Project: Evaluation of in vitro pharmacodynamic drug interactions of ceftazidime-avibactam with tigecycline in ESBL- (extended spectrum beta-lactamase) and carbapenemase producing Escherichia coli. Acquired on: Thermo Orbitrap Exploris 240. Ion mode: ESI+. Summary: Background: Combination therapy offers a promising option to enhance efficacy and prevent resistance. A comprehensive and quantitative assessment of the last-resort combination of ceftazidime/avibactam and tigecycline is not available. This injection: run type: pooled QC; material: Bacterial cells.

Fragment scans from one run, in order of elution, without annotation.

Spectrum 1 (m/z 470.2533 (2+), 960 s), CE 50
strong (>30%): 152.6189 163.5985 228.4023 228.4325 544.3190 802.6268
medium (5-30%): 125.1247 345.7964 361.7001 392.2894

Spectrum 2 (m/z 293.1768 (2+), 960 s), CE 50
strong (>30%): 70.0650 228.4176
medium (5-30%): 84.0807 101.3688 103.7625 217.6064 238.3407 385.5095 389.9400

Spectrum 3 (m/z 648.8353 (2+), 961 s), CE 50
strong (>30%): 228.3836 228.4297 228.4474
medium (5-30%): 228.3294 352.1911

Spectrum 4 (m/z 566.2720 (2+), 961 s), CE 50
strong (>30%): 228.4104
medium (5-30%): 125.9551 129.1025 187.1078 264.0926 264.3034 842.9116 946.4188

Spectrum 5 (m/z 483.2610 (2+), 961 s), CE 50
strong (>30%): 228.4173
medium (5-30%): 129.1022 136.7369 276.5135 481.2453 550.4478

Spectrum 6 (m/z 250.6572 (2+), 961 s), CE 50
strong (>30%): 84.0807 110.0710
medium (5-30%): 84.0440 86.0964 129.1022 178.1346
weak (<5%): 56.0495 69.0698 82.0527 102.0550 130.0497 166.0614 223.1556 228.4133

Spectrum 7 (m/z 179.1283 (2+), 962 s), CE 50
strong (>30%): 84.0807
medium (5-30%): 56.0494 72.0807 129.1023 130.0863 147.1126 228.4259
weak (<5%): 55.0542 67.0544

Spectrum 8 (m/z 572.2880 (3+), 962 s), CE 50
strong (>30%): 228.4176
medium (5-30%): 161.3748 218.1280 289.6813 326.0546 384.7910 459.8056 849.0942 902.0517 1073.6268

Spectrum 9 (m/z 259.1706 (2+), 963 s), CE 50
strong (>30%): 84.0806
medium (5-30%): 84.0443 86.0963 102.0549 129.1021 130.0498
weak (<5%): 56.0494 69.0698 85.0841 148.0602

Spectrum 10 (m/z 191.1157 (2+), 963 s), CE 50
strong (>30%): 70.0650 228.3967 228.4292
medium (5-30%): 53.4876 57.5159 73.4000 76.7216 84.0807 110.0713 115.6430 133.6963 156.0772 164.7656

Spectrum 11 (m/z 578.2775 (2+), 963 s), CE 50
strong (>30%): 228.4242
medium (5-30%): 176.0712 385.5139 578.2795 866.3707

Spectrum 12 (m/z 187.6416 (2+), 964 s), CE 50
strong (>30%): 84.0807
medium (5-30%): 72.0807 129.1022 130.0861 147.1125 228.4145
weak (<5%): 55.0543 56.0496 67.0542 70.0651 85.0651 183.1500 185.4291

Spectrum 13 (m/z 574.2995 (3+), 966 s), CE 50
strong (>30%): 228.4171
medium (5-30%): 297.4198 329.6754

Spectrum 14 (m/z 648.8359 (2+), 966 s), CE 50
strong (>30%): 228.4060 228.4365
medium (5-30%): 207.0892 254.0534 493.7264 938.8769

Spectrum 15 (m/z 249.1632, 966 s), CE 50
strong (>30%): 70.0651 72.0807
medium (5-30%): 74.0601 84.0808

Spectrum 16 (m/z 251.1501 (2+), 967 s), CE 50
strong (>30%): 84.0806 110.0712 251.1495
medium (5-30%): 70.0650 82.0524 84.0443 85.0841 86.0962 95.0604 129.1025 166.0609 178.1341 223.1545 228.4229

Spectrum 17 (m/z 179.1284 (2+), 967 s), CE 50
strong (>30%): 84.0806 228.4177
medium (5-30%): 53.7090 55.5238 58.5458 60.0454 72.0807 86.8748 99.9112 130.0867 147.1131 189.4992 217.0289 251.3167

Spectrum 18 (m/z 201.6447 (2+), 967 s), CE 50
strong (>30%): 55.0541 72.0806 84.0807 228.4175
medium (5-30%): 60.0556 70.0650 73.0840 116.0709 175.1178 303.2155
weak (<5%): 80.5272 162.4675 214.2546 373.6763

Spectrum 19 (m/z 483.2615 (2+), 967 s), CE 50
strong (>30%): 228.4117
medium (5-30%): 112.9783 179.1015

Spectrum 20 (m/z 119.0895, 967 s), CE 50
strong (>30%): 44.1166 48.4137 48.7870 56.2474 72.0811 73.0840 99.1817

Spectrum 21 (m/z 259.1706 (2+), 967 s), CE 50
strong (>30%): 84.0806
medium (5-30%): 84.0442 86.0963 102.0551 129.1020 228.4032
weak (<5%): 56.0494 69.0698 85.0841 130.0500 148.0603 228.4335

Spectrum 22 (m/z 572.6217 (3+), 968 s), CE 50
strong (>30%): 228.4205 261.6617 432.2195 1271.4152
medium (5-30%): 954.6574

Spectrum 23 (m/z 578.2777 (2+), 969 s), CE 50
strong (>30%): 228.4267
medium (5-30%): 227.6749 245.4356 251.3172 413.5504 512.6899

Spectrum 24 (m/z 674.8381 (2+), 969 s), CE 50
strong (>30%): 228.4175 674.8412
medium (5-30%): 154.0752 176.1615 218.1780 268.1342 501.9905 584.7966

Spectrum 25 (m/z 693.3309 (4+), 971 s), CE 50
strong (>30%): 228.4180
medium (5-30%): 222.4413 228.3436 228.4776 317.9445 355.9717 511.8152 654.3571 705.5464 765.5054

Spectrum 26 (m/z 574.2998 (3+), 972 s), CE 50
strong (>30%): 228.4171
medium (5-30%): 157.8385 282.6768 323.1972 420.5982 574.3036 759.8831 775.3826 828.7939 1640.2194

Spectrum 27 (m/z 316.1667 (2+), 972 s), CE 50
strong (>30%): 70.0651 228.4179
medium (5-30%): 169.6374 621.0083

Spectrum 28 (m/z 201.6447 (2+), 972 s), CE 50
strong (>30%): 72.0806 84.0806
medium (5-30%): 55.0541 60.0555 70.0650 175.1191 228.3980 228.4286 303.2147
weak (<5%): 59.5955 116.0707 129.1023 130.0977 266.0203

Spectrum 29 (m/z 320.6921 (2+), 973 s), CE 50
strong (>30%): 84.0805 110.0714 228.4116
medium (5-30%): 83.6403 129.1024 130.6614 138.4797 239.2864 277.8586 278.6160 456.6606 552.2587

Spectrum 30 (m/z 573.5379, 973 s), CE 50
strong (>30%): 70.0652 84.0811 86.0601 228.4187
medium (5-30%): 63.7129 79.4937 228.3635

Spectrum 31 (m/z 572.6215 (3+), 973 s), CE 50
strong (>30%): 228.4234
medium (5-30%): 174.8344 202.0411 557.2870 936.5419 1573.5541

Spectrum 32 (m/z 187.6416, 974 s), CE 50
strong (>30%): 84.0807
medium (5-30%): 70.0651 96.0442 129.1034

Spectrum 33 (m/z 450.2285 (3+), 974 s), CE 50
strong (>30%): 228.4167
medium (5-30%): 260.2264 614.1582 928.9781

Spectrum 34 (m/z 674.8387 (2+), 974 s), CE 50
strong (>30%): 228.4069 674.8383
medium (5-30%): 140.0815 143.0831 155.0809 171.0775 197.1033 222.3249 228.4387 483.2451 747.9689 1135.5469 1136.5686

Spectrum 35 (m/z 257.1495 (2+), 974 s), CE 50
strong (>30%): 98.0600 98.0964
medium (5-30%): 63.9999 69.8164 70.0651 84.0807 139.0869 223.1431 228.4211 347.4084

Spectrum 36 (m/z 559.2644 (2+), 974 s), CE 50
strong (>30%): 129.1015 228.4039 228.4363 557.5942
medium (5-30%): 148.5406 166.5145 224.4869 343.2400 349.9972 493.3456 566.4548 964.4979

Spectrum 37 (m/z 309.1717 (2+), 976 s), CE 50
strong (>30%): 84.0807 129.1024 228.4271
medium (5-30%): 70.0653 84.0443 102.0546 107.5500 113.2039 116.0704 141.1029 158.0920 265.0895 291.7763 432.2173

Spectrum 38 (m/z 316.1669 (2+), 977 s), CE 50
strong (>30%): 70.0651 228.4175
medium (5-30%): 70.7874 72.0808 100.0759 103.1073 112.0872 114.0566 146.5831 158.0926 195.8587 210.7344 382.5908

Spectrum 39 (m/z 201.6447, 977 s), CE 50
strong (>30%): 70.0651 72.0804 84.0808
medium (5-30%): 175.1186

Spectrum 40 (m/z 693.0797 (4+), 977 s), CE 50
strong (>30%): 228.4254
medium (5-30%): 245.1895 431.4572 1029.4921

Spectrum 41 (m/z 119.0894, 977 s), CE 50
strong (>30%): 72.0809 73.0841 91.0547 103.0541

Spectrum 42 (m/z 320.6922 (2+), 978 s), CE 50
strong (>30%): 84.0807 110.0712 129.1022 228.4336
medium (5-30%): 93.0448 115.7092 223.1579 228.4017 328.3270 332.0852 484.1772 486.0062

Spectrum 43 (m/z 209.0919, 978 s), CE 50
strong (>30%): 70.0649 84.0444 181.0974
medium (5-30%): 150.0614

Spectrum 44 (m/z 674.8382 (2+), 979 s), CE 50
strong (>30%): 228.4172 674.8409
medium (5-30%): 171.0773 197.1038 543.8943 791.5715

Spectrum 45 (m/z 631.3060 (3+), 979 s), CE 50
strong (>30%): 228.4179
medium (5-30%): 220.3490 467.3470 601.6863 611.3556 784.6357

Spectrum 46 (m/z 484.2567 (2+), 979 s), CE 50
strong (>30%): 228.4000 228.4322
medium (5-30%): 135.2349 173.1528 187.1083 200.9738 241.9690 484.2581 696.1415 894.8019

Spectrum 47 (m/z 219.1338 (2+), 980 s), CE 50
strong (>30%): 56.0494 60.0444 72.0807 74.0598 86.0966 228.3993 228.4304
medium (5-30%): 60.2384 84.0811 112.5310 118.0871 121.5096 132.1026 152.5740

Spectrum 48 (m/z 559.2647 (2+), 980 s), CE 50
strong (>30%): 228.3996 228.4310
medium (5-30%): 137.3776 195.1727 225.0365 339.6897

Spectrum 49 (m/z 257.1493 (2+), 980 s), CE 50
strong (>30%): 98.0602 98.0964 228.4118
medium (5-30%): 70.0651 84.0808 123.6544 126.0547 129.1030 202.6707 223.1440 234.9924

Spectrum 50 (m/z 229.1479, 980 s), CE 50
strong (>30%): 70.0650
medium (5-30%): 84.0806

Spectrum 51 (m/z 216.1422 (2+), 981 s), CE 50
strong (>30%): 70.0650 71.0685 228.4311
medium (5-30%): 54.1322 60.0553 88.8406 104.1134 113.5115 126.8165 161.9469 199.1072 228.3997 261.2616 344.5426

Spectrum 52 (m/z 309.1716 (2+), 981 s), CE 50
strong (>30%): 84.0805 129.1021
medium (5-30%): 70.0651 88.1793 102.0549 133.7400 150.4114 222.8729 228.4051 228.4295 282.8463 344.9287 414.8999 432.2201

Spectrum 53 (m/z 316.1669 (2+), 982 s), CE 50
strong (>30%): 70.0651 228.4177
medium (5-30%): 72.0807 76.2380 88.8106 115.0870 267.2474

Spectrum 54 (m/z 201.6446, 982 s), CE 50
strong (>30%): 55.0542 70.0651 72.0808 84.0807
medium (5-30%): 106.8668 113.1443 148.9171

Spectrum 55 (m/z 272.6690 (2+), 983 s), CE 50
strong (>30%): 60.0556 70.0649 228.4171
medium (5-30%): 70.9095 72.0806 84.0809 95.1519 99.9270 148.2547 159.5768 173.5045 191.0383 492.3332

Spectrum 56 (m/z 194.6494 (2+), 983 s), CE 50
strong (>30%): 84.0807
medium (5-30%): 51.9941 70.0652 77.9808 125.2614 132.9806 167.1381 228.4288 328.1276

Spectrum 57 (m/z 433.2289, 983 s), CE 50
strong (>30%): 84.0808 134.9036
medium (5-30%): 70.0655 94.8914

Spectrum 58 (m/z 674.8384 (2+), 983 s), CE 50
strong (>30%): 228.4096
medium (5-30%): 162.2146 170.1554 214.1305 674.8415 929.1318 1042.1218

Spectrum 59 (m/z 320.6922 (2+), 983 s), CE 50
strong (>30%): 84.0806 110.0711 228.4290
medium (5-30%): 77.3769 112.3182 116.6024 129.1029 180.8868 223.1560 228.3990 247.3846 304.5456 412.8767 538.3533

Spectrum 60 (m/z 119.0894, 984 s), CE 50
strong (>30%): 40.7584 42.5446 47.0929 61.9556 68.4593 70.3601 73.0841 94.6293 96.3671 103.0540

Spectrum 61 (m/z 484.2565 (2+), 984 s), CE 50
strong (>30%): 228.4127
medium (5-30%): 158.5844 495.0358 726.0494

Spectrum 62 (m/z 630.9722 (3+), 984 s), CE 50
strong (>30%): 228.4171
medium (5-30%): 180.6249 287.5027 311.1723 667.3344

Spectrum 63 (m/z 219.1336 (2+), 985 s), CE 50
strong (>30%): 60.0443 72.0807 74.0599 86.0965 228.4213
medium (5-30%): 50.6322 84.0806 94.6240 104.7271 132.1023 136.0754 221.2855

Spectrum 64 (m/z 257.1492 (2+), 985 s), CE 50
strong (>30%): 98.0598 98.0963
medium (5-30%): 70.0650 84.0808 114.0435 139.0861 179.9969 206.8693 212.4405 228.3992 228.4301 274.5361 343.8915

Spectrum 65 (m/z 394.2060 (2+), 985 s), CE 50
strong (>30%): 84.0807 113.4654 228.4036 228.4348 238.5181 270.2890 476.6536

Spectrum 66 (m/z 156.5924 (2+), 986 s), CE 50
strong (>30%): 70.0650 110.0711
medium (5-30%): 60.0557 82.0525 83.0602 93.0446 175.1198 228.4169
weak (<5%): 72.0804 95.0603 116.0708 130.0979 139.7177 158.0928

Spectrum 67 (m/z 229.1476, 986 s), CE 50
strong (>30%): 70.0650
weak (<5%): 84.0804

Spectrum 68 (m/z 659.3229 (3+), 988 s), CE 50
strong (>30%): 228.4262
medium (5-30%): 164.4625 228.3953 266.7673 355.2203 911.4467 911.9567

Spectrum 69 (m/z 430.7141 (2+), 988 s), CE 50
strong (>30%): 228.3998 228.4314
medium (5-30%): 114.6232 308.3954 359.8093

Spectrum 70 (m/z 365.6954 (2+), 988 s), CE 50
strong (>30%): 84.0807 228.4010 228.4335
medium (5-30%): 92.4099 108.4960 156.2383 171.0149 189.0992 204.9511 393.6469

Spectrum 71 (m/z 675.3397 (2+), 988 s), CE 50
strong (>30%): 228.4180
medium (5-30%): 196.1493 253.0130 555.7918

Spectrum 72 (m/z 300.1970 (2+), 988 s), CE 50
strong (>30%): 65.7269 70.0649 70.1807 72.0809 81.1030 82.6946 100.2997 169.6076 211.2785 228.3853 228.4111 259.9522 374.3138 458.9966

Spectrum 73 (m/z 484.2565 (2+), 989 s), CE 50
strong (>30%): 228.4171
medium (5-30%): 124.9503 228.5399 266.0934 276.2712 501.1433

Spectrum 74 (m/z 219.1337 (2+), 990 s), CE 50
strong (>30%): 60.0444 72.0807 74.0598 84.0808 86.0965 228.4312
medium (5-30%): 56.0497 78.8094 118.6844 119.1794 132.1026 197.2240 213.8785 228.4017

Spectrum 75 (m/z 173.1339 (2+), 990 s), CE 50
strong (>30%): 70.0652 84.0808 228.4041 228.4352
medium (5-30%): 81.5388 98.6444 109.4601 139.5718 159.8148

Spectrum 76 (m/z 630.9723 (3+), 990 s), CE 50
strong (>30%): 228.4150 288.4341 666.3120 856.6273 1502.3403 1717.2991

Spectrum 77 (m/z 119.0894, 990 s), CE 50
strong (>30%): 59.8512 71.9495 73.0841 76.3139

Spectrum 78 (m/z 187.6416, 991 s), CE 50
strong (>30%): 70.0651 84.0807
medium (5-30%): 72.0809 130.0863

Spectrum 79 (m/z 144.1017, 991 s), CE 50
strong (>30%): 70.0652 98.0601 98.0963
medium (5-30%): 83.9376 144.1025

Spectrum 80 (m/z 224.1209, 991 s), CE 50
strong (>30%): 55.0499 84.0808 91.0543 110.0712 119.0474 136.0761
medium (5-30%): 137.1293

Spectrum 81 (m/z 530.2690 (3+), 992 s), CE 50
strong (>30%): 228.4170
medium (5-30%): 267.9050 297.9302

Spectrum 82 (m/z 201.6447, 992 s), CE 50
strong (>30%): 57.3265 74.2406 84.0809 87.4716 137.0005 189.9142

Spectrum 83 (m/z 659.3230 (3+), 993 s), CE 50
strong (>30%): 228.4061 228.4368
medium (5-30%): 321.8021 818.9129 911.4401

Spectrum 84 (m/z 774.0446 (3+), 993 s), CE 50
strong (>30%): 186.5048 211.2454 228.3878 228.4468 228.5147 511.7193 547.3983 752.7161 753.0367 2059.7432
medium (5-30%): 204.2376

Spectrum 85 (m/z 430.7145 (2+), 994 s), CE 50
strong (>30%): 228.4173
medium (5-30%): 125.0744

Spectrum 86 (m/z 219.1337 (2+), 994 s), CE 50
strong (>30%): 60.0444 74.0598 84.0809 86.0965
medium (5-30%): 66.1937 72.0809 111.7315 228.4011 228.4270 239.1380 335.7995

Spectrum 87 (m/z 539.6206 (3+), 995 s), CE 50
strong (>30%): 228.4175
medium (5-30%): 238.6905 1425.1306

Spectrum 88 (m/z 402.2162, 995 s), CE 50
strong (>30%): 70.0650 84.0808 129.1027
medium (5-30%): 84.0445

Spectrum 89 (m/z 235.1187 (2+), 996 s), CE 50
strong (>30%): 70.0651 110.0710 228.4228 235.1181
medium (5-30%): 51.5972 59.1723 63.8665 82.0526 99.2079 117.6973 166.8194 259.7632

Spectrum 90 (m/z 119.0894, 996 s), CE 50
strong (>30%): 65.0251 73.0844 91.0541 103.0545

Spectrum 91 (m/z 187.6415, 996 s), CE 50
strong (>30%): 70.0652 84.0805
medium (5-30%): 80.9329 146.0596
